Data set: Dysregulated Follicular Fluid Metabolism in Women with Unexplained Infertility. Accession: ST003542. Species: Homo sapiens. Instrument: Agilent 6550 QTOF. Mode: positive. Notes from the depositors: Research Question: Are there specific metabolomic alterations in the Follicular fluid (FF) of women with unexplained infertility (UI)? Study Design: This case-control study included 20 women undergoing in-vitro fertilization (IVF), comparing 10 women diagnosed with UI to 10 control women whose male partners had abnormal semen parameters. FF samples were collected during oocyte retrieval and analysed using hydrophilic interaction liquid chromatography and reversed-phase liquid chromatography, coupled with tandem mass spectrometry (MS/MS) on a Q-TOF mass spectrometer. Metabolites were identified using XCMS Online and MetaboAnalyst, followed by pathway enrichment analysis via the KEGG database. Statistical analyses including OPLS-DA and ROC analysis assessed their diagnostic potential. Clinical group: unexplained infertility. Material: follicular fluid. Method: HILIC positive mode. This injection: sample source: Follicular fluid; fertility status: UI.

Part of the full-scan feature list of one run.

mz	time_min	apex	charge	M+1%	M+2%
567.3180	11.63	1.8e3	-	-	-
125.0696	11.63	1.8e3	-	-	-
195.1209	11.69	2.3e3	-	-	-
264.0853	11.69	2.2e3	-	-	-
380.2522	11.69	2.1e3	-	-	-
446.2460	11.69	2.1e3	-	-	-
141.0646	11.76	2.4e3	-	-	-
282.1891	11.76	2.0e3	-	-	-
331.0913	11.76	1.9e3	-	-	-
328.1699	11.76	1.8e3	-	-	-
399.2062	11.76	1.7e3	-	-	-
495.2846	11.82	5.3e3	-	-	-
267.1236	11.82	3.0e3	-	-	-
211.0671	11.82	2.9e3	-	-	-
179.0594	11.82	2.8e3	-	-	-
312.1627	11.82	2.0e3	-	-	-
340.1534	11.88	2.2e3	-	-	-
533.3068	11.88	2.0e3	-	-	-
550.3234	11.88	1.9e3	-	-	-
408.2252	11.95	2.1e3	-	-	-
377.1840	11.95	2.0e3	-	-	-
408.2576	11.95	2.0e3	-	-	-
224.1287	12.01	8.4e3	-	-	-
339.1873	12.01	3.4e3	-	-	-
440.2198	12.01	3.0e3	-	-	-
536.3116	12.01	2.5e3	-	-	-
470.0926	12.01	1.9e3	-	-	-
371.2150	12.01	1.7e3	-	-	-
467.2943	12.07	2.0e3	-	-	-
481.3110	12.07	1.8e3	-	-	-
148.0452	12.07	1.7e3	-	-	-
305.0684	12.07	1.6e3	-	-	-
127.0712	12.13	2.5e3	-	-	-
194.0834	12.13	1.6e3	-	-	-
484.2887	12.19	2.4e3	-	-	-
495.2626	12.25	3.9e3	-	-	-
184.0641	12.25	3.4e3	-	-	-
526.3322	12.25	2.1e3	-	-	-
238.1259	12.25	2.0e3	-	-	-
124.0379	12.32	4.1e3	-	-	-
331.1447	12.32	1.8e3	-	-	-
257.0949	12.32	1.7e3	-	-	-
362.2114	12.32	1.5e3	-	-	-
174.0853	12.37	7.7e3	-	-	-
236.1467	12.37	3.3e3	-	-	-
439.2678	12.37	1.8e3	-	-	-
253.1470	12.44	4.4e3	-	-	-
176.0995	12.44	2.4e3	-	-	-
436.2254	12.44	1.9e3	-	-	-
269.1140	12.44	1.5e3	-	-	-
349.0000	12.50	2.6e3	-	-	-
549.2984	12.50	2.6e3	-	-	-
456.2462	12.50	1.8e3	-	-	-
405.1772	12.50	1.5e3	-	-	-
262.1262	12.56	1.0e4	-	-	-
179.0701	12.56	2.6e3	-	-	-
193.0514	12.56	2.4e3	-	-	-
337.2119	12.56	1.9e3	-	-	-
126.0547	12.56	1.6e3	-	-	-
528.1593	12.62	2.9e3	-	-	-
169.0342	12.62	2.4e3	-	-	-
378.2089	12.62	2.0e3	-	-	-
152.1163	12.62	2.0e3	-	-	-
319.0448	12.62	1.9e3	-	-	-
427.2078	12.69	1.9e3	-	-	-
399.2106	12.69	1.9e3	-	-	-
146.0800	12.74	2.6e3	-	-	-
111.0793	12.74	2.1e3	-	-	-
218.2097	12.74	2.0e3	-	-	-
348.1920	12.81	2.4e3	-	-	-
264.0851	12.81	2.4e3	-	-	-
156.9605	12.81	1.9e3	-	-	-
175.0786	12.81	1.9e3	-	-	-
245.1554	12.81	1.7e3	-	-	-
190.1061	12.87	2.6e3	-	-	-
333.1786	12.87	2.1e3	-	-	-
328.1693	12.87	1.8e3	-	-	-
157.1432	12.87	1.7e3	-	-	-
446.2509	12.92	2.0e3	-	-	-
332.1266	12.92	1.9e3	-	-	-
130.0859	12.99	2.0e3	-	-	-
167.0352	12.99	1.8e3	-	-	-
319.1299	13.05	4.8e3	-	-	-
146.0895	13.05	3.9e3	-	-	-
261.1426	13.05	3.0e3	-	-	-
268.1670	13.05	2.5e3	-	-	-
567.3196	13.05	2.1e3	-	-	-
123.0092	13.05	2.0e3	-	-	-
371.2160	13.05	1.8e3	-	-	-
442.2515	13.11	2.3e3	-	-	-
148.0449	13.11	1.7e3	-	-	-
154.0484	13.17	2.8e3	-	-	-
363.0958	13.17	2.1e3	-	-	-
205.0842	13.24	6.0e3	-	-	-
408.1970	13.24	3.4e3	-	-	-
118.0307	13.24	2.2e3	-	-	-
215.0014	13.24	2.0e3	-	-	-
458.1170	13.24	2.0e3	-	-	-
318.1014	13.24	2.0e3	-	-	-
244.2245	13.24	1.9e3	-	-	-
347.0918	13.29	8.2e3	-	-	-
395.1969	13.29	2.6e3	-	-	-
450.2692	13.29	2.3e3	-	-	-
128.0696	13.29	2.1e3	-	-	-
475.1832	13.29	1.7e3	-	-	-
474.2374	13.35	2.8e3	-	-	-
138.0538	13.35	2.2e3	-	-	-
248.1093	13.42	3.7e3	-	-	-
318.1452	13.42	3.5e3	-	-	-
418.1746	13.42	2.0e3	-	-	-
597.3673	13.42	1.8e3	-	-	-
193.0694	13.47	1.9e3	-	-	-
156.9602	13.47	1.8e3	-	-	-
550.1228	13.54	4.2e3	-	-	-
278.1050	13.54	2.5e3	-	-	-
447.2238	13.54	2.2e3	-	-	-
367.1380	13.54	2.1e3	-	-	-
152.1164	13.54	1.9e3	-	-	-
609.3619	13.54	1.8e3	-	-	-
481.3099	13.54	1.7e3	-	-	-
232.1155	13.60	4.1e3	-	-	-
324.1583	13.60	4.1e3	-	-	-
233.1177	13.60	2.8e3	-	-	-
399.2082	13.60	2.1e3	-	-	-
319.0449	13.65	2.0e3	-	-	-
415.1618	13.65	1.9e3	-	-	-
122.0318	13.65	1.8e3	-	-	-
552.2832	13.65	1.7e3	-	-	-
486.2869	13.71	1.9e3	-	-	-
583.1438	13.78	4.1e3	-	-	-
442.2515	13.78	2.2e3	-	-	-
111.0793	13.78	1.8e3	-	-	-
267.1265	13.83	3.1e3	-	-	-
593.3129	13.83	1.7e3	-	-	-
653.3605	13.83	1.6e3	-	-	-
520.3165	13.90	2.8e3	-	-	-
509.2742	13.90	2.3e3	-	-	-
222.0779	13.96	4.8e3	-	-	-
253.1475	13.96	4.3e3	-	-	-
267.1339	13.96	2.9e3	-	-	-
339.1622	14.01	3.1e3	-	-	-
205.0691	14.07	9.5e3	-	-	-
254.1429	14.07	3.4e3	-	-	-
433.2381	14.07	2.4e3	-	-	-
293.1848	14.07	1.8e3	-	-	-
344.1261	14.14	3.3e3	-	-	-
311.1617	14.19	8.9e3	-	-	-
369.1844	14.19	5.4e3	-	-	-
408.1973	14.19	3.6e3	-	-	-
549.2963	14.19	2.7e3	-	-	-
579.3157	14.19	2.2e3	-	-	-
372.1571	14.19	2.0e3	-	-	-
533.3073	14.19	2.0e3	-	-	-
470.0923	14.19	2.0e3	-	-	-
247.1086	14.25	7.4e3	-	-	-
220.1525	14.25	3.6e3	-	-	-
292.0988	14.25	3.3e3	-	-	-
325.1422	14.32	3.1e3	-	-	-
310.1100	14.32	2.7e3	-	-	-
256.1212	14.37	4.1e3	-	-	-
339.1978	14.37	3.8e3	-	-	-
170.1272	14.37	1.8e3	-	-	-
192.1214	14.44	4.7e3	-	-	-
509.3051	14.50	6.7e3	-	-	-
404.1430	14.50	5.5e3	-	-	-
219.0958	14.50	5.3e3	-	-	-
298.0986	14.50	4.7e3	-	-	-
550.3259	14.50	3.1e3	-	-	-
146.0797	14.50	2.5e3	-	-	-
521.3080	14.50	2.2e3	-	-	-
318.1011	14.50	2.2e3	-	-	-
439.2685	14.50	2.1e3	-	-	-
306.1128	14.50	2.1e3	-	-	-
270.1899	14.50	2.0e3	-	-	-
608.3767	14.50	1.8e3	-	-	-
424.2269	14.55	7.1e3	-	-	-
497.3063	14.55	7.1e3	1	31	-
426.2703	14.55	6.4e3	1	34	-
465.2805	14.55	5.7e3	-	-	-
582.3250	14.55	5.4e3	1	42	-
568.3415	14.55	4.6e3	-	-	-
325.1912	14.55	3.8e3	-	-	-
467.2658	14.55	3.6e3	-	-	-
538.3310	14.55	3.2e3	-	-	-
349.0803	14.55	2.9e3	-	-	-
548.3144	14.55	2.6e3	-	-	-
313.1419	14.55	2.6e3	-	-	-
407.1556	14.55	2.2e3	-	-	-
607.3512	14.55	2.0e3	-	-	-
367.2335	14.55	1.9e3	-	-	-
511.2872	14.61	1.1e4	1	32	-
102.0538	14.61	1.0e4	-	-	-
217.0483	14.61	8.0e3	-	-	-
495.2871	14.61	8.0e3	1	38	-
266.1190	14.61	7.6e3	-	-	-
554.3272	14.61	6.7e3	1	42	-
388.1457	14.61	6.6e3	-	-	-
309.0955	14.61	6.1e3	-	-	-
566.3253	14.61	5.5e3	1	47	-
251.0800	14.61	5.0e3	-	-	-
553.2974	14.61	4.7e3	-	-	-
382.1985	14.61	4.3e3	-	-	-
526.3272	14.61	4.3e3	-	-	-
596.3383	14.61	4.3e3	-	-	-
409.2437	14.61	4.2e3	-	-	-
455.2959	14.61	4.0e3	-	-	-
578.3282	14.61	3.8e3	-	-	-
625.3634	14.61	3.8e3	-	-	-
307.1293	14.61	3.5e3	-	-	-
597.3651	14.61	3.4e3	-	-	-
637.3593	14.61	3.2e3	-	-	-
467.2937	14.61	3.0e3	-	-	-
259.1090	14.61	3.0e3	-	-	-
280.1005	14.61	2.8e3	-	-	-
552.3471	14.61	2.8e3	-	-	-
651.3786	14.61	2.7e3	-	-	-
481.2758	14.61	2.6e3	-	-	-
562.3304	14.61	2.5e3	-	-	-
408.2584	14.61	2.4e3	-	-	-
623.3758	14.61	2.1e3	-	-	-
653.3621	14.61	2.0e3	-	-	-
611.3832	14.61	2.0e3	-	-	-
665.3601	14.61	1.9e3	-	-	-
321.0867	14.61	1.9e3	-	-	-
449.2028	14.61	1.7e3	-	-	-
112.0491	14.67	7.9e3	-	-	-
429.1185	14.67	6.8e3	-	-	-
263.0729	14.67	4.1e3	-	-	-
154.1323	14.67	3.7e3	-	-	-
536.3136	14.67	3.5e3	-	-	-
238.0624	14.67	2.6e3	-	-	-
609.3616	14.67	2.5e3	-	-	-
639.3784	14.67	2.5e3	-	-	-
157.1432	14.67	2.4e3	-	-	-
371.2160	14.67	2.3e3	-	-	-
367.1372	14.67	2.2e3	-	-	-
621.3686	14.67	1.8e3	-	-	-
384.1119	14.73	6.7e3	-	-	-
312.0805	14.73	6.5e3	-	-	-
411.1078	14.73	5.7e3	-	-	-
564.3116	14.73	3.1e3	-	-	-
378.1654	14.73	2.3e3	-	-	-
579.3178	14.73	2.3e3	-	-	-
254.1034	14.79	7.8e3	-	-	-
394.2436	14.79	6.2e3	-	-	-
564.3507	14.79	2.8e3	-	-	-
540.3468	14.79	2.5e3	-	-	-
492.2847	14.79	2.4e3	-	-	-
130.0858	14.79	2.2e3	-	-	-
389.1476	14.79	2.2e3	-	-	-
382.2433	14.79	2.1e3	-	-	-
268.1042	14.86	4.2e3	-	-	-
410.2389	14.86	3.6e3	-	-	-
568.1334	14.86	3.3e3	-	-	-
267.1247	14.86	3.3e3	-	-	-
524.2870	14.86	3.3e3	-	-	-
491.2932	14.86	3.2e3	-	-	-
189.1220	14.86	2.9e3	-	-	-
538.3032	14.86	2.8e3	-	-	-
364.1519	14.86	2.7e3	-	-	-
176.0994	14.86	2.4e3	-	-	-
238.1262	14.86	2.1e3	-	-	-
353.2226	14.86	2.1e3	-	-	-
201.0979	14.86	1.8e3	-	-	-
327.1724	14.91	5.7e3	-	-	-
455.2678	14.91	3.5e3	-	-	-
349.1107	14.91	3.3e3	-	-	-
479.2951	14.91	3.2e3	-	-	-
399.2096	14.91	1.9e3	-	-	-
581.3478	14.91	1.9e3	-	-	-
406.1526	14.97	8.4e3	-	-	-
286.1295	14.97	6.4e3	-	-	-
394.2032	14.97	4.4e3	-	-	-
463.2360	14.97	2.5e3	-	-	-
266.1037	15.04	1.1e4	-	-	-
490.2282	15.04	3.4e3	-	-	-
538.3219	15.04	3.3e3	-	-	-
265.0482	15.04	3.2e3	-	-	-
277.1075	15.09	4.8e3	-	-	-
522.2604	15.09	3.3e3	-	-	-
520.3257	15.09	2.9e3	-	-	-
145.0997	15.09	2.5e3	-	-	-
606.3239	15.09	2.3e3	-	-	-
282.1522	15.09	2.3e3	-	-	-
442.2528	15.16	2.6e3	-	-	-
358.1410	15.16	2.3e3	-	-	-
331.0914	15.16	2.2e3	-	-	-
478.2641	15.22	3.7e3	-	-	-
238.1097	15.22	3.2e3	-	-	-
349.1569	15.22	2.5e3	-	-	-
328.1702	15.22	2.0e3	-	-	-
380.2515	15.22	2.0e3	-	-	-
290.1198	15.27	3.4e3	-	-	-
540.2914	15.27	2.6e3	-	-	-
434.2098	15.27	2.2e3	-	-	-
367.1680	15.33	5.0e3	-	-	-
506.2653	15.33	2.9e3	-	-	-
406.2431	15.33	2.8e3	-	-	-
268.1675	15.33	2.8e3	-	-	-
229.0977	15.33	2.3e3	-	-	-
206.1367	15.33	1.9e3	-	-	-
205.0690	15.40	9.6e3	-	-	-
563.2817	15.40	2.8e3	-	-	-
420.1933	15.40	2.2e3	-	-	-
253.0307	15.40	2.2e3	-	-	-
238.1260	15.40	2.1e3	-	-	-
339.1961	15.44	3.8e3	-	-	-
304.0798	15.44	3.5e3	-	-	-
118.0003	15.44	3.2e3	-	-	-
245.0935	15.44	2.3e3	-	-	-
510.2559	15.51	5.0e3	-	-	-
401.1823	15.51	3.5e3	-	-	-
158.0615	15.51	2.4e3	-	-	-
367.1376	15.51	2.1e3	-	-	-
202.1781	15.51	1.9e3	-	-	-
590.1144	15.51	1.8e3	-	-	-
162.0542	15.57	1.0e4	-	-	-
296.1257	15.57	3.9e3	-	-	-
336.0989	15.57	3.3e3	-	-	-
349.2111	15.57	3.2e3	-	-	-
193.0693	15.57	2.0e3	-	-	-
435.2256	15.63	5.8e3	-	-	-
200.0722	15.63	3.2e3	-	-	-
301.1206	15.63	3.2e3	-	-	-
132.0161	15.63	2.8e3	-	-	-
264.0853	15.63	2.5e3	-	-	-
368.2261	15.63	2.0e3	-	-	-
372.1565	15.63	1.7e3	-	-	-
344.1642	15.69	4.5e3	-	-	-
206.0659	15.69	3.4e3	-	-	-
339.1623	15.69	3.0e3	-	-	-
477.2515	15.69	2.6e3	-	-	-
477.1894	15.69	2.4e3	-	-	-
475.1806	15.69	2.1e3	-	-	-
377.1845	15.69	2.0e3	-	-	-
293.1837	15.69	2.0e3	-	-	-
132.1004	15.69	1.9e3	-	-	-
226.1096	15.76	4.7e3	-	-	-
299.1464	15.76	4.1e3	-	-	-
240.0884	15.76	4.0e3	-	-	-
193.0513	15.76	2.2e3	-	-	-
123.0540	15.81	3.6e3	-	-	-
146.0889	15.81	3.6e3	-	-	-
287.1035	15.81	3.1e3	-	-	-
549.2934	15.81	3.0e3	-	-	-
504.2472	15.81	2.9e3	-	-	-
363.1736	15.81	2.5e3	-	-	-
590.3272	15.81	2.5e3	-	-	-
502.2262	15.81	2.4e3	-	-	-
446.2484	15.81	2.3e3	-	-	-
478.2292	15.87	4.9e3	-	-	-
477.2816	15.87	3.1e3	-	-	-
480.2803	15.87	3.0e3	-	-	-
438.2054	15.87	2.9e3	-	-	-
357.1657	15.87	2.7e3	-	-	-
552.3470	15.87	2.5e3	-	-	-
348.1553	15.94	1.0e4	-	-	-
480.2450	15.94	9.2e3	-	-	-
317.1122	15.94	4.6e3	-	-	-
488.2131	15.94	2.6e3	-	-	-
427.2081	15.94	2.2e3	-	-	-
138.0537	15.94	2.0e3	-	-	-
141.0646	15.94	2.0e3	-	-	-
370.9837	15.94	1.9e3	-	-	-
319.0448	15.94	1.8e3	-	-	-
381.1850	15.99	5.0e3	-	-	-
431.1905	15.99	4.4e3	-	-	-
567.2778	15.99	3.1e3	-	-	-
303.1347	15.99	2.6e3	-	-	-
624.3343	15.99	2.5e3	-	-	-
156.9603	15.99	2.0e3	-	-	-
111.0798	15.99	1.9e3	-	-	-
261.0587	16.05	3.4e3	-	-	-
264.1040	16.05	3.1e3	-	-	-
450.2708	16.05	2.4e3	-	-	-
332.1263	16.05	2.3e3	-	-	-
172.1059	16.05	2.3e3	-	-	-
330.1457	16.11	7.4e3	-	-	-
188.0902	16.11	5.1e3	-	-	-
410.2107	16.11	4.4e3	-	-	-
339.1863	16.11	3.4e3	-	-	-
438.2379	16.11	3.4e3	-	-	-
291.0967	16.11	2.8e3	-	-	-
121.0109	16.11	2.5e3	-	-	-
312.1973	16.11	2.4e3	-	-	-
419.1920	16.17	7.7e3	-	-	-
285.1299	16.17	5.1e3	-	-	-
548.2878	16.17	4.8e3	-	-	-
422.2098	16.17	4.4e3	-	-	-
293.1145	16.17	3.2e3	-	-	-
481.2476	16.17	2.9e3	-	-	-
510.3077	16.17	2.7e3	-	-	-
261.1249	16.17	2.1e3	-	-	-
439.2674	16.17	1.8e3	-	-	-
144.0834	16.23	3.6e3	-	-	-
479.2954	16.23	2.8e3	-	-	-
391.2304	16.23	2.8e3	-	-	-
497.2436	16.23	2.5e3	-	-	-
158.0615	16.23	2.4e3	-	-	-
449.2508	16.23	2.4e3	-	-	-
